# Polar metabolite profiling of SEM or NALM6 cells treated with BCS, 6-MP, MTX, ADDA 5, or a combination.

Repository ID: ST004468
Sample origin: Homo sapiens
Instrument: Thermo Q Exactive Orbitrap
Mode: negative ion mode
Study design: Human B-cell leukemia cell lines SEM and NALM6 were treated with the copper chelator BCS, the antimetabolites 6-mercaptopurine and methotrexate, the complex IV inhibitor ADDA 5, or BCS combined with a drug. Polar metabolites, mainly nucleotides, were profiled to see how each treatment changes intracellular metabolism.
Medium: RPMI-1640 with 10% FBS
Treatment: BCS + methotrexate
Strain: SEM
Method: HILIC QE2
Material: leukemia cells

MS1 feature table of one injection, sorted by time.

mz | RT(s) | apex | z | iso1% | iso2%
462.899 | 221 | 4.7e5 | - | - | -
199.949 | 221 | 4.2e5 | - | - | -
427.172 | 221 | 3.9e5 | - | - | -
186.966 | 221 | 3.2e5 | - | - | -
341.956 | 221 | 3.1e5 | - | - | -
258.062 | 221 | 2.2e5 | - | - | -
522.960 | 222 | 3.0e5 | - | - | -
259.998 | 222 | 1.5e5 | - | - | -
322.980 | 223 | 1.5e6 | - | - | -
230.947 | 223 | 9.8e5 | - | - | -
257.875 | 223 | 6.7e5 | - | - | -
87.884 | 223 | 5.1e5 | - | - | -
95.014 | 223 | 5.1e5 | - | - | -
111.988 | 223 | 5.0e5 | - | - | -
191.020 | 223 | 3.9e5 | - | - | -
294.969 | 223 | 3.0e5 | - | - | -
261.965 | 223 | 2.8e5 | - | - | -
258.090 | 224 | 1.4e6 | - | - | -
395.174 | 224 | 8.3e5 | - | - | -
152.984 | 224 | 6.8e5 | - | - | -
124.061 | 224 | 6.4e5 | - | - | -
216.934 | 224 | 5.5e5 | - | - | -
184.953 | 224 | 5.4e5 | - | - | -
106.737 | 224 | 4.1e5 | - | - | -
261.989 | 224 | 2.9e5 | - | - | -
94.996 | 226 | 1.5e6 | - | - | -
87.885 | 226 | 1.2e6 | - | - | -
156.967 | 226 | 9.8e5 | - | - | -
268.046 | 226 | 7.9e5 | - | - | -
80.980 | 226 | 6.3e5 | - | - | -
127.977 | 226 | 5.0e5 | - | - | -
307.126 | 226 | 4.8e5 | - | - | -
426.898 | 226 | 4.5e5 | - | - | -
155.989 | 226 | 4.3e5 | - | - | -
92.998 | 226 | 4.1e5 | - | - | -
323.983 | 226 | 3.0e5 | - | - | -
154.071 | 226 | 2.9e5 | - | - | -
586.993 | 226 | 2.8e5 | - | - | -
144.960 | 227 | 6.9e5 | - | - | -
109.988 | 227 | 6.5e5 | - | - | -
